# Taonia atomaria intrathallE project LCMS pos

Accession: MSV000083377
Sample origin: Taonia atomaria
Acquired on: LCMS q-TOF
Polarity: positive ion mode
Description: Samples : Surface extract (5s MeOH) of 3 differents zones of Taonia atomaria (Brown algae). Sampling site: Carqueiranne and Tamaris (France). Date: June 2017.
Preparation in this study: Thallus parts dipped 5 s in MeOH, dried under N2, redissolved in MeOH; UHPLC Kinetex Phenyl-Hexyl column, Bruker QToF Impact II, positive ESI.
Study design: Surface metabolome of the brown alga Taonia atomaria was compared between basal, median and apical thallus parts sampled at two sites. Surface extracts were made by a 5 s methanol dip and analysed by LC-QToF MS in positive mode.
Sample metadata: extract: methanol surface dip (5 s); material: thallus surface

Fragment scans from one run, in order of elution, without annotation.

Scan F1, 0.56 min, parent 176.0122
63.002:4 72.986:5 78.997:21 88.981:4 91.055:3 97.008:63 97.968:4 106.992:94 116.976:69 120.023:8 125.003:100 130.008:10 134.987:7 143.013:5 148.018:43 152.998:7 158.002:8 176.015:6

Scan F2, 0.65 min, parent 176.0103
78.997:28 86.993:14 97.008:70 106.992:89 110.009:100 111.010:16 112.006:20 114.988:24 116.976:79 118.035:17 123.013:15 125.002:93 128.019:66 130.016:17 132.998:15 146.030:50 148.018:43 151.009:13

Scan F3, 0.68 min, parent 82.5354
53.013:6 69.027:7 71.029:22 72.028:4 72.081:3 77.008:6 78.009:3 78.032:11 80.034:100 81.033:18

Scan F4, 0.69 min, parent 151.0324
66.019:6 68.982:43 69.983:5 70.979:4 82.014:19 86.993:100 87.994:10 88.991:7 100.024:12 105.004:50 106.005:6 110.009:20 114.988:24 118.036:6 123.014:19 128.019:15 132.998:16 146.030:10

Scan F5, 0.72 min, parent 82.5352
58.998:11 59.999:2 62.025:1 62.029:2 69.026:3 70.896:1 70.966:1 71.029:37 72.028:6 74.033:1 77.008:6 78.031:1 79.005:3 79.032:1 80.034:100 81.033:15

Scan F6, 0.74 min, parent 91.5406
58.998:4 62.024:4 69.027:2 71.029:57 72.028:2 77.008:3 78.037:2 80.034:100 81.033:6 82.014:5 83.038:4 87.042:2 89.040:10

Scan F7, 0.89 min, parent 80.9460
46.995:7 47.053:5 61.010:11 62.019:8 62.990:8 63.998:100 65.993:11 66.004:6 79.021:55 80.948:9

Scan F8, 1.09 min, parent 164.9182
69.033:17 85.029:15 86.993:28 97.008:15 105.003:16 111.023:15 114.988:10 120.080:8 121.088:8 123.013:100 124.015:11 125.012:14 137.029:13 138.991:10 146.030:33 148.028:7 151.009:21 163.115:8

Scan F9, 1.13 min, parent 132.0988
45.034:10 55.054:9 56.964:9 58.063:9 63.025:10 70.065:13 72.936:12 73.028:14 84.045:19 86.097:100 87.004:32 90.055:10 96.010:36 97.028:9 105.016:17 110.021:17 118.035:14 132.102:25

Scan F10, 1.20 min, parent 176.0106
78.997:18 97.007:44 106.992:71 110.008:10 116.976:46 118.035:8 120.023:10 123.013:23 125.002:100 128.019:14 130.008:10 131.974:7 146.030:20 148.018:55 151.009:8 152.998:9 169.047:8 176.013:10

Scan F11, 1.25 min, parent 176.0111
78.997:12 97.008:40 105.003:5 106.992:70 110.009:13 116.976:47 118.034:5 120.023:8 123.013:9 125.002:100 128.019:6 130.008:9 141.050:6 143.014:6 146.030:20 148.019:34 152.998:5 158.004:5

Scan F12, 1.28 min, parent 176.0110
78.997:8 88.981:5 97.008:43 106.992:64 110.009:11 111.009:4 116.976:48 120.024:10 123.014:6 125.003:100 128.019:9 130.009:7 143.014:7 146.030:21 148.019:28 152.997:8 169.047:5 174.149:4

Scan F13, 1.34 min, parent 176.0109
78.997:20 88.982:6 97.008:48 106.992:91 110.009:13 116.976:68 118.036:6 120.024:13 123.013:13 125.002:100 128.018:13 130.008:8 146.030:19 148.018:41 151.009:5 152.997:10 174.148:8 176.014:8

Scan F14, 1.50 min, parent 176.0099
78.997:17 88.982:8 97.008:48 106.992:86 110.009:8 116.976:69 118.034:6 120.023:12 123.014:9 125.002:100 128.018:4 130.008:12 143.013:7 146.029:16 148.019:37 152.997:10 158.003:6 176.013:6

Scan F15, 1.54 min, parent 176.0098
72.986:7 78.997:20 97.008:51 106.992:82 110.008:10 116.976:63 118.034:4 120.023:10 123.013:5 125.002:100 128.019:8 130.008:9 134.986:4 143.013:5 146.029:12 148.018:39 152.997:8 158.004:4

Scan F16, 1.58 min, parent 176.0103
72.987:6 78.997:22 88.982:4 97.008:59 106.992:82 116.976:82 118.035:4 120.023:12 123.014:5 125.002:100 128.019:6 130.008:13 143.013:6 146.029:11 148.018:39 152.997:5 158.003:5 176.013:8

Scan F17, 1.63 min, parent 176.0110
78.997:19 88.981:4 97.008:51 97.969:4 106.992:93 110.008:6 116.976:56 120.024:10 123.013:4 125.003:100 130.008:6 134.986:4 143.013:6 146.030:8 148.019:41 152.998:6 158.003:7 176.014:6

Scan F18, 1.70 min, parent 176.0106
72.986:4 78.997:20 88.981:5 97.008:44 106.992:80 110.008:4 116.976:71 118.035:4 120.023:8 125.002:100 128.019:4 130.008:8 134.986:4 143.012:6 146.030:9 148.019:37 152.998:6 158.004:5

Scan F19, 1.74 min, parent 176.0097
72.986:5 78.997:28 88.981:4 97.008:56 97.968:4 106.992:83 110.008:6 116.976:61 120.023:9 123.014:6 125.002:100 128.020:4 130.008:13 134.987:7 146.031:7 148.018:42 152.997:6 158.003:5

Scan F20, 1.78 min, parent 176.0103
72.986:8 78.997:19 88.982:4 97.008:55 97.969:4 106.992:94 110.009:6 116.976:80 120.023:5 123.014:4 125.002:100 130.008:8 143.014:4 146.030:4 148.018:42 152.998:5 158.003:7 176.013:7

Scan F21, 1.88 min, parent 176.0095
63.003:4 72.986:4 78.997:17 88.982:4 97.008:55 106.992:77 110.008:4 116.976:68 120.024:12 123.014:4 125.003:100 128.019:5 130.007:7 134.988:4 143.014:4 146.030:7 148.019:38 152.998:7

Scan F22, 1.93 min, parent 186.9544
84.959:100 93.013:7 117.980:7 120.953:7 120.980:11 121.008:22 130.992:15 137.998:7 138.990:36 141.023:7 143.997:15 146.031:6 149.004:11 162.007:30 167.013:12 174.984:13 184.970:7 185.027:7

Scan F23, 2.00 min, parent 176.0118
72.986:7 78.997:21 88.981:8 97.008:62 97.968:4 106.992:90 116.976:81 120.024:10 125.002:100 128.019:4 130.007:10 134.986:6 143.013:6 146.030:4 148.018:42 152.997:7 158.002:4 176.013:7

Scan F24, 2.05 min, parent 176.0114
63.002:6 72.986:5 78.997:25 86.018:4 88.981:8 97.008:57 106.992:100 110.010:4 116.976:75 120.024:8 125.003:100 130.008:10 134.986:6 146.031:5 148.019:40 152.998:7 158.003:7 176.014:8

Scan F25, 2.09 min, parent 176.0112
63.002:4 72.986:4 78.997:29 88.982:6 97.008:61 106.992:96 116.976:82 120.023:8 125.002:100 130.007:10 134.987:4 143.013:7 146.030:5 148.018:50 152.998:9 158.002:5 171.033:4 176.014:11

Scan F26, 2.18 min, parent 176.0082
63.002:3 72.987:6 78.997:34 88.981:5 97.008:64 106.992:96 116.976:72 120.024:7 125.002:100 130.008:11 131.974:3 134.987:6 143.012:5 146.030:4 148.018:42 152.997:7 158.002:5 171.035:3

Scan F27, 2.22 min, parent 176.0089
63.002:6 72.986:5 78.997:30 88.981:6 97.008:66 97.969:3 106.992:91 116.976:87 120.023:10 125.002:100 130.008:11 134.987:5 143.013:6 146.030:3 148.019:46 152.998:8 158.003:4 171.035:3

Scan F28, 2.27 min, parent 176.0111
63.002:4 72.986:6 78.997:25 88.981:7 97.008:58 106.992:100 110.008:3 116.976:72 120.024:10 125.002:91 130.008:10 134.987:5 143.013:5 146.029:3 148.019:41 152.998:5 158.003:6 176.013:9

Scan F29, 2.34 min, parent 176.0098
63.002:6 72.986:7 78.997:24 88.981:6 97.008:66 97.968:3 106.992:100 116.976:80 120.024:11 125.003:100 130.008:8 134.986:5 143.013:4 148.019:40 152.998:8 158.003:5 171.035:3 176.013:10

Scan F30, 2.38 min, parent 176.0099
63.002:4 72.986:6 78.997:25 88.981:6 97.008:61 106.992:100 110.008:2 116.976:82 120.023:9 125.002:92 130.008:12 134.987:3 139.018:3 143.013:4 148.019:34 152.997:6 158.002:4 176.014:8

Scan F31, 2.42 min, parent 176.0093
63.002:7 72.986:7 78.997:30 88.981:6 97.008:68 97.969:3 106.992:100 116.976:77 120.023:10 125.003:97 130.008:9 134.986:5 139.018:3 143.013:4 148.019:39 152.998:7 158.004:6 171.034:2

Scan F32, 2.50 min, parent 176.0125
63.003:5 72.987:5 78.997:24 88.981:8 97.008:61 97.969:3 106.992:100 116.976:88 120.024:8 125.002:96 130.008:13 134.987:5 143.013:5 148.018:44 152.997:7 158.003:6 171.036:4 176.013:6

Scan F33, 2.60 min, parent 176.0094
63.002:4 72.986:6 78.997:25 88.982:6 97.008:75 97.969:4 106.992:98 116.976:92 120.024:9 125.003:100 130.008:11 134.986:6 139.020:3 143.013:6 148.019:46 152.997:8 158.003:5 171.034:5

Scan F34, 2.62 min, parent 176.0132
63.002:6 72.987:5 78.997:28 88.981:6 97.008:67 106.992:97 116.976:81 120.024:8 123.013:3 125.003:100 130.008:8 134.987:5 143.014:4 146.031:2 148.019:36 152.998:10 158.002:5 176.014:5

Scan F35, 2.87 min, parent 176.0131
63.002:7 72.986:7 78.997:30 88.981:7 97.008:59 97.969:4 106.992:94 116.976:84 120.023:8 125.002:100 130.008:10 134.987:5 143.014:3 146.029:3 148.019:39 152.998:7 158.003:8 176.013:9

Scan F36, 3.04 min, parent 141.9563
56.964:23 70.012:6 78.997:12 79.018:13 82.014:3 84.960:3 88.023:96 95.031:7 97.008:46 97.029:100 100.032:8 102.013:21 102.035:4 109.037:4 111.039:38 116.966:3 118.036:5 120.024:48

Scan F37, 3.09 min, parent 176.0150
55.934:3 63.002:4 72.987:4 78.997:28 88.982:5 97.008:67 97.969:3 106.992:100 116.976:91 120.024:9 125.003:92 130.008:8 134.987:6 143.013:6 148.018:37 152.997:5 158.002:6 176.013:6

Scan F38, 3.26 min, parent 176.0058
63.002:5 72.986:7 78.997:28 88.981:4 91.054:2 97.008:65 97.969:2 106.992:100 116.976:88 120.023:10 125.002:88 130.008:12 134.987:6 139.018:3 143.013:6 148.019:37 152.997:9 158.003:7

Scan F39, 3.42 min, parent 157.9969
56.964:74 58.065:100 59.069:13 72.937:26 74.974:21 84.959:32 85.065:14 97.008:51 97.969:45 106.992:25 113.963:32 115.964:13 118.943:13 125.003:49 126.968:14 131.974:41 138.991:20 149.986:17

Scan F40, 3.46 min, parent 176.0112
63.002:7 72.986:5 78.997:24 88.981:7 97.008:57 106.992:100 116.976:77 120.023:8 125.002:78 130.008:8 134.986:6 139.018:3 143.013:5 148.018:33 152.997:7 158.003:6 171.035:2 176.014:7

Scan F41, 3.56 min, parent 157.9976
56.964:100 58.065:86 58.071:12 72.079:13 72.986:9 84.959:37 97.008:15 97.968:31 106.992:13 108.959:13 113.963:9 116.976:15 120.023:12 123.117:13 125.002:27 126.971:8 131.974:33 138.992:15

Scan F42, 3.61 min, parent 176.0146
63.002:6 72.986:5 78.997:26 88.981:9 97.008:66 97.968:3 106.992:100 116.976:74 120.024:9 125.002:98 130.008:11 134.986:5 143.012:5 148.018:43 152.997:8 158.002:7 171.034:4 176.013:7

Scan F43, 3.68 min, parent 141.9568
56.965:19 78.997:14 79.017:14 84.959:4 88.023:91 97.008:36 97.028:100 98.029:4 98.985:4 100.033:7 102.013:22 102.034:12 104.035:7 111.039:31 118.035:6 120.024:56 120.044:5 134.040:3

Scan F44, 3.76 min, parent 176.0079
63.002:6 72.987:6 78.997:25 88.981:5 97.008:62 97.968:4 106.992:96 116.976:88 117.980:3 120.023:9 125.002:100 130.008:11 134.987:5 143.012:5 148.018:42 152.998:7 158.002:6 171.035:3

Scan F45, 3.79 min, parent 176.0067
63.002:6 72.986:6 78.997:26 88.981:8 97.008:59 97.968:2 106.992:100 116.976:84 120.023:8 125.002:93 130.007:9 134.988:4 143.012:4 143.040:2 148.018:39 152.998:5 158.003:4 171.035:2

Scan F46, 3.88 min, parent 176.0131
63.002:8 72.986:6 78.997:31 86.018:3 88.982:7 97.008:69 97.968:3 106.992:100 116.976:84 120.023:9 125.003:95 130.008:12 134.986:5 143.013:4 148.019:43 152.998:5 158.003:6 176.013:9

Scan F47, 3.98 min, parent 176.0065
63.002:3 72.986:7 78.997:30 86.018:2 88.982:5 97.008:69 102.014:2 106.992:100 116.976:81 120.023:7 125.002:84 130.008:10 134.987:4 143.014:5 148.019:38 152.998:7 158.003:6 171.034:3

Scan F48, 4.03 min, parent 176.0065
63.001:4 72.986:6 78.997:26 88.982:3 91.055:2 97.008:65 97.968:3 106.992:100 116.976:84 120.023:10 125.002:95 130.008:10 134.987:5 143.013:5 148.018:41 152.998:7 158.002:8 171.034:3

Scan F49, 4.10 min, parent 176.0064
63.001:6 72.986:5 78.997:27 88.981:5 97.008:62 106.992:100 116.976:75 117.979:2 120.023:10 125.002:91 130.008:11 134.987:4 143.014:4 143.039:2 148.018:43 152.997:8 158.003:8 171.034:3

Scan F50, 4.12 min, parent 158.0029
56.942:15 56.965:69 57.070:16 58.065:100 69.070:14 81.068:13 84.959:32 97.007:41 97.968:16 102.091:16 106.993:15 113.964:18 116.976:19 123.117:22 125.003:31 131.974:48 138.992:25 154.990:18

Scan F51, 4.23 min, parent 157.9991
56.964:74 57.069:14 58.065:100 78.996:17 84.960:28 85.065:15 95.085:23 97.008:55 106.963:13 108.959:24 113.963:17 116.000:14 116.978:16 118.943:13 120.023:13 125.001:17 131.976:17 138.992:20

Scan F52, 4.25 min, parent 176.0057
63.002:4 72.986:5 78.997:27 86.019:2 88.981:5 97.008:66 106.992:100 116.976:91 120.024:9 125.003:97 130.008:9 134.987:6 139.018:4 143.014:4 148.019:44 152.998:7 158.004:6 171.035:3

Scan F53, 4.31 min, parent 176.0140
63.002:5 72.986:6 78.997:24 88.981:5 91.054:3 97.008:58 106.992:100 116.976:83 120.024:9 125.003:90 130.008:11 134.986:3 139.018:3 143.014:6 148.019:39 152.997:8 158.004:6 176.014:6

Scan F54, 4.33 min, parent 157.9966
56.965:100 58.065:95 74.975:20 85.067:19 95.086:13 97.007:24 97.968:16 102.091:13 106.992:23 108.958:24 113.038:13 116.002:32 116.976:13 125.002:36 126.969:11 131.973:20 134.012:17 154.964:12

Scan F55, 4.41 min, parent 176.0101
63.002:8 72.986:6 78.997:26 88.981:7 97.008:66 106.992:100 116.976:86 120.023:8 125.002:89 130.008:12 134.987:5 139.017:4 143.013:3 148.018:35 152.998:6 158.003:6 171.034:4 176.014:9

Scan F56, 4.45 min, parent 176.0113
63.002:4 72.987:6 78.997:36 86.018:3 88.982:6 97.008:62 106.992:100 116.976:84 120.024:9 125.003:95 130.008:8 134.986:5 139.018:3 143.013:6 148.019:38 152.997:7 158.003:5 176.014:6

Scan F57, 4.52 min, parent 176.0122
63.002:8 72.986:5 78.997:28 88.981:8 97.008:66 106.992:100 116.976:84 119.049:3 120.024:11 125.003:89 130.008:10 134.987:4 143.014:5 148.019:41 152.998:7 158.003:5 171.035:3 176.014:7

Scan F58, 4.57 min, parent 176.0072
63.002:5 72.986:5 78.997:34 88.981:7 91.055:2 97.008:69 106.992:100 116.976:88 120.024:11 125.003:95 130.007:10 134.986:6 139.018:3 143.013:5 148.019:34 152.998:8 158.003:7 171.034:3

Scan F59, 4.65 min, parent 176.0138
63.001:6 72.986:6 78.997:28 88.981:7 97.008:58 106.992:100 116.976:73 117.979:3 120.023:7 125.002:92 130.008:10 134.986:4 139.018:3 143.013:6 148.018:37 152.997:7 158.002:8 176.013:8

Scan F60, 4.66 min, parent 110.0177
55.935:5 56.965:29 67.053:18 68.993:5 72.937:5 77.999:30 87.004:92 90.946:5 91.952:5 94.016:7 96.009:100 96.068:5 97.028:12 99.013:7 103.016:6 105.016:15 110.020:30

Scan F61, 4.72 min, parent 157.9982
56.965:100 57.069:9 58.065:70 74.976:17 84.960:11 85.066:17 95.085:16 97.008:45 97.970:15 116.001:9 120.024:10 125.003:31 126.969:11 131.973:18 134.012:12 138.992:9 148.018:16 156.081:10

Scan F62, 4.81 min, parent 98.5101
56.966:5 58.068:8 58.994:5 60.045:6 60.986:8 78.996:6 79.007:5 79.023:6 79.041:6 79.053:5 84.028:5 88.993:11 96.027:7 97.007:100

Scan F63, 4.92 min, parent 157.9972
46.028:13 56.965:78 57.069:14 58.065:100 67.054:14 72.986:14 78.997:13 85.065:17 97.007:35 97.968:17 97.991:27 102.092:14 106.991:16 113.036:16 116.976:26 125.003:68 148.019:22 156.080:17

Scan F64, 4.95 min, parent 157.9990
56.964:92 57.069:13 58.065:100 69.070:13 72.081:16 85.065:18 97.008:48 97.990:9 102.091:15 106.992:34 115.039:12 116.976:31 120.023:11 123.118:17 125.002:30 126.969:13 131.972:11 148.019:10

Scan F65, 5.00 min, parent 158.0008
56.965:95 58.064:100 69.069:10 72.080:13 95.084:11 97.008:71 97.969:12 97.991:11 102.092:11 106.992:17 108.959:10 113.035:11 116.977:20 123.116:11 125.003:37 131.974:19 134.014:32 156.079:17

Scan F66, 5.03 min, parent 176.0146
63.002:7 72.987:6 78.997:27 88.982:6 97.008:68 106.992:100 116.976:88 120.023:9 125.002:84 130.008:11 134.987:6 139.018:3 143.012:3 148.018:39 152.997:8 158.003:9 171.034:2 176.013:9

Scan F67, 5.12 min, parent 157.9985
55.055:13 56.964:100 58.065:87 72.081:12 74.975:12 85.065:21 90.947:15 95.085:13 97.007:46 97.968:16 97.992:13 106.991:29 108.958:14 116.977:32 125.002:36 132.978:14 134.012:21 148.019:15

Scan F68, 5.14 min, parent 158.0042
55.054:11 56.965:100 58.065:84 72.987:15 85.065:19 95.086:12 97.008:40 97.991:14 106.991:34 108.959:14 114.966:12 116.975:20 125.003:58 131.974:24 134.013:13 143.072:12 148.019:14 156.081:12

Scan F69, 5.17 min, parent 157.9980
56.965:100 57.070:10 58.065:60 72.081:12 83.085:7 84.959:11 85.063:8 97.008:34 97.064:10 97.991:11 106.992:26 115.966:7 116.976:22 125.002:28 143.013:8 143.073:14 148.018:11 156.081:20

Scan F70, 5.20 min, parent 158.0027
56.965:100 58.064:37 59.068:10 63.002:10 72.987:9 85.065:14 95.086:26 97.008:33 97.970:11 106.992:17 116.976:27 125.003:32 126.969:12 131.973:15 134.011:9 143.073:15 148.019:10 156.081:11

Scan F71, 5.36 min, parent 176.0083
63.003:4 72.986:8 78.997:24 88.982:6 97.008:64 106.992:100 116.976:85 117.980:2 120.023:9 125.002:90 130.008:10 134.987:3 139.018:3 143.013:4 148.018:43 152.998:6 158.003:6 171.033:2

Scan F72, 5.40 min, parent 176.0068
63.002:5 72.986:7 78.997:29 86.018:2 88.981:7 91.055:2 97.008:57 106.992:100 116.976:84 120.024:6 125.002:85 130.008:10 134.987:4 143.013:5 143.040:3 148.019:35 152.998:5 158.003:5

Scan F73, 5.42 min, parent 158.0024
55.055:8 56.964:100 58.065:89 85.065:14 97.008:40 102.091:7 106.991:28 113.098:13 114.964:14 115.963:15 116.002:11 116.108:11 116.976:18 120.023:10 125.002:51 131.975:9 134.012:15 148.017:10

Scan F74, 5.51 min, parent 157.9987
56.964:56 58.065:100 72.081:13 72.986:10 79.054:8 83.049:11 85.028:8 85.065:22 95.086:20 97.008:65 97.969:12 106.991:20 109.959:12 110.959:9 116.978:14 122.046:10 123.117:14 125.002:58
